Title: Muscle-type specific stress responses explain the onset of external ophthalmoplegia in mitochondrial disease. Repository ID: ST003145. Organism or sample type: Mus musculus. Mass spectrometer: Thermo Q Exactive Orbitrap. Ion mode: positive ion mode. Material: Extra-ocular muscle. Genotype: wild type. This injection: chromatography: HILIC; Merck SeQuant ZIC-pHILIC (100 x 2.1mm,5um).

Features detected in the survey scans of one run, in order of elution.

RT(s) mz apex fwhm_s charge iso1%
154 231.123 1.1e6 31 - -
154 304.176 8.5e5 19 - -
154 192.115 7.9e5 23 - -
154 290.160 7.5e5 15 - -
154 199.169 7.4e5 35 - -
154 210.126 6.8e5 19 - -
154 282.191 6.4e5 24 - -
154 135.080 6.2e5 29 - -
154 193.122 5.5e5 21 - -
154 163.075 5.5e5 27 - -
154 300.181 5.2e5 13 - -
154 163.148 5.2e5 14 - -
154 301.165 5.0e5 24 - -
154 55.054 4.9e5 35 - -
154 652.411 4.4e5 14 - -
154 118.065 4.2e5 27 - -
154 191.107 3.3e5 13 - -
155 199.096 1.9e6 35 - -
155 484.231 1.8e6 26 1 30
155 268.212 1.5e6 20 - -
155 198.185 1.2e6 26 - -
155 274.165 7.8e5 27 - -
155 209.117 7.1e5 29 - -
155 245.186 7.0e5 13 - -
155 314.217 7.0e5 19 - -
155 608.385 6.6e5 21 - -
155 231.138 6.6e5 22 - -
155 284.170 6.4e5 23 - -
155 318.300 6.3e5 22 - -
155 304.285 6.1e5 17 - -
155 219.123 5.6e5 17 - -
155 210.185 5.6e5 21 - -
155 224.186 5.5e5 15 - -
155 478.293 5.5e5 26 - -
155 343.186 5.1e5 17 - -
155 301.216 4.4e5 14 - -
155 208.170 4.3e5 7 - -
155 245.175 4.0e5 9 - -
155 256.191 4.0e5 15 - -
156 187.133 1.6e6 14 - -
156 258.279 1.6e6 21 - -
156 270.191 1.5e6 19 - -
156 191.128 1.4e6 17 - -
156 262.165 8.6e5 35 - -
156 298.186 8.2e5 16 - -
156 242.175 8.1e5 29 - -
156 264.181 6.9e5 28 - -
156 217.163 6.5e5 33 - -
156 177.149 6.3e5 9 - -
156 204.159 6.1e5 29 - -
156 292.275 5.7e5 16 - -
156 276.144 4.7e5 28 - -
156 195.102 4.4e5 30 - -
156 350.217 4.1e5 17 - -
157 215.128 2.1e6 22 - -
157 200.165 1.8e6 22 - -
157 82.053 1.4e6 94 - -
157 248.186 1.3e6 17 - -
157 232.154 1.2e6 30 - -
157 208.154 7.1e5 13 - -
157 87.080 6.1e5 15 - -
157 172.170 5.6e5 22 - -
157 115.075 4.6e5 27 - -
158 202.107 2.1e6 19 - -
158 197.117 1.6e6 23 - -
158 319.259 7.8e5 20 - -
158 133.101 6.3e5 42 - -
158 179.107 5.8e5 22 - -
158 280.167 5.4e5 20 - -
158 281.196 4.8e5 9 - -
158 137.132 2.9e5 8 - -
160 186.149 1.8e6 24 - -
160 240.144 1.7e6 14 - -
160 237.170 1.7e6 16 - -
160 157.086 1.6e6 22 - -
160 169.122 1.5e6 24 - -
160 265.164 1.2e6 15 - -
160 227.212 1.1e6 14 - -
160 223.117 8.7e5 13 - -
160 165.127 7.9e5 27 - -
160 336.202 7.4e5 21 - -
160 235.118 7.2e5 26 - -
160 311.233 7.0e5 15 - -
160 185.154 6.1e5 27 - -
160 257.222 5.9e5 20 - -
160 237.133 5.3e5 26 - -
160 167.070 5.2e5 38 - -
160 208.133 5.2e5 28 - -
160 490.285 5.0e5 13 - -
160 151.112 4.9e5 37 - -
160 534.311 3.9e5 8 - -
160 168.110 3.4e5 27 - -
161 139.075 1.0e6 26 - -
161 109.101 8.6e5 28 - -
161 260.258 3.6e5 17 - -
161 282.273 3.5e5 7 - -
162 252.144 1.6e6 15 - -
162 226.165 1.3e6 19 - -
162 189.112 7.8e5 27 - -
162 149.117 6.5e5 22 - -
162 322.186 6.1e5 16 - -
162 222.134 4.6e5 33 - -
162 343.259 4.1e5 10 - -
163 173.117 1.6e6 15 - -
163 254.160 1.6e6 16 - -
163 288.093 1.1e6 20 - -
163 103.075 4.9e5 21 - -
163 267.180 4.7e5 14 - -
163 256.202 4.6e5 21 - -
163 150.091 4.5e5 29 - -
163 302.305 4.4e5 16 - -
163 180.138 4.4e5 19 - -
163 284.207 4.1e5 7 - -
163 306.264 3.9e5 9 - -
163 167.143 3.5e5 14 - -
163 224.164 3.2e5 17 - -
163 72.081 3.0e5 12 - -
163 119.086 3.0e5 19 - -
164 246.170 1.7e6 31 - -
164 234.134 1.5e6 26 - -
164 196.118 1.4e6 13 - -
164 59.049 1.3e6 20 - -
164 268.175 1.2e6 17 - -
164 207.102 1.1e6 19 - -
164 175.133 6.6e5 22 - -
164 127.112 5.3e5 23 - -
164 410.238 3.4e5 8 - -
164 206.139 3.2e5 5 - -
165 223.154 1.7e6 12 - -
165 117.091 1.7e6 15 - -
165 292.175 1.7e6 19 - -
165 179.091 1.2e6 12 - -
165 231.170 1.2e6 12 - -
165 228.159 7.5e5 20 - -
165 303.192 6.0e5 9 - -
165 278.160 5.1e5 29 - -
165 261.133 4.8e5 10 - -
165 218.175 4.6e5 9 - -
165 350.181 4.5e5 12 - -
165 175.146 4.4e5 12 - -
165 199.181 4.2e5 8 - -
165 297.217 3.3e5 12 - -
167 167.118 2.0e6 15 - -
167 206.175 2.0e6 22 - -
167 238.120 1.9e6 12 - -
167 260.186 1.7e6 37 - -
167 182.139 1.2e6 16 - -
167 327.201 1.2e6 10 - -
167 146.118 1.1e6 19 - -
167 292.212 1.0e6 17 - -
167 180.102 8.7e5 26 - -
167 182.154 8.4e5 17 - -
167 343.295 8.1e5 15 - -
167 225.112 8.0e5 31 - -
167 122.096 6.9e5 12 - -
167 243.123 6.8e5 33 - -
167 194.118 6.2e5 24 - -
167 446.259 6.2e5 12 - -
167 260.149 5.8e5 30 - -
167 181.086 4.8e5 22 - -
167 164.074 3.9e5 7 - -
167 520.275 3.3e5 5 - -
168 137.096 1.3e6 16 - -
168 208.072 1.1e6 10 - -
168 190.144 9.7e5 17 - -
168 171.138 7.0e5 20 - -
168 182.081 5.8e5 22 - -
168 188.092 5.6e5 24 - -
168 308.170 4.3e5 16 - -
168 242.186 4.0e5 8 - -
168 203.091 3.8e5 14 - -
168 232.112 3.2e5 9 - -
169 260.222 2.1e6 20 - -
169 253.164 8.3e5 21 - -
169 107.070 5.7e5 24 - -
169 184.060 4.4e5 7 - -
170 210.134 1.1e6 13 - -
170 199.123 7.8e5 10 - -
170 73.065 7.1e5 24 - -
170 139.112 6.5e5 31 - -
170 197.081 5.3e5 22 - -
170 203.147 3.7e5 16 - -
170 401.177 3.6e5 5 - -
170 227.183 3.3e5 6 - -
170 176.107 2.8e5 6 - -
170 99.080 2.8e5 8 - -
171 402.233 1.3e6 9 - -
171 152.107 1.1e6 17 - -
171 275.142 1.0e6 7 - -
171 239.139 8.5e5 22 - -
171 129.127 8.5e5 6 - -
171 130.123 6.9e5 15 - -
171 140.107 6.6e5 19 - -
171 218.157 5.2e5 19 - -
171 248.222 5.1e5 20 - -
171 58.065 4.5e5 29 - -
171 164.107 4.5e5 22 - -
171 170.081 4.5e5 16 - -
171 162.091 3.7e5 15 - -
172 179.128 1.6e6 7 - -
